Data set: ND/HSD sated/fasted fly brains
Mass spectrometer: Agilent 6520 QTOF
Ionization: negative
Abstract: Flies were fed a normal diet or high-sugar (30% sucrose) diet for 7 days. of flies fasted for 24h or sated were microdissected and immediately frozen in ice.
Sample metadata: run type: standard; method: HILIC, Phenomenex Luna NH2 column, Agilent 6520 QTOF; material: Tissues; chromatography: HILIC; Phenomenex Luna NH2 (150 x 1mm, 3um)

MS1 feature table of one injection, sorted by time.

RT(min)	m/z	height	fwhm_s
17.77	353.857	7.4e2	47
17.78	346.880	9.0e2	8
17.78	283.265	8.0e2	25
17.78	173.078	6.2e2	31
17.78	395.870	5.6e2	8
17.80	432.835	6.2e2	8
17.83	165.024	7.1e2	15
17.83	208.070	6.8e2	73
17.85	327.015	6.7e2	66
17.92	372.867	1.1e3	85
17.92	253.020	6.6e2	28
17.93	550.772	8.5e2	14
17.95	354.854	1.1e3	29
17.95	137.936	6.9e2	17
17.97	312.989	5.4e2	14
17.98	196.904	1.7e3	80
17.98	295.890	7.4e2	9
17.98	209.935	6.3e2	22
17.98	289.908	6.2e2	10
18.00	150.935	9.9e2	20
18.02	257.927	7.3e2	13
18.02	413.827	6.6e2	18
18.02	272.883	6.6e2	26
18.02	116.963	6.6e2	8
18.02	402.996	5.9e2	29
18.03	1034.991	9.3e2	75
18.03	152.933	6.2e2	17
18.08	233.060	6.5e2	16
18.08	285.049	5.5e2	18
18.10	312.902	1.5e3	66
18.12	194.937	7.8e2	9
18.15	121.030	1.0e3	38
18.15	171.139	7.6e2	16
18.15	327.016	7.3e2	18
18.15	283.263	6.2e2	32
18.18	247.040	1.2e3	10
18.18	289.911	8.8e2	38
18.18	290.904	5.5e2	6
18.20	268.901	8.8e2	74
18.20	173.078	6.1e2	42
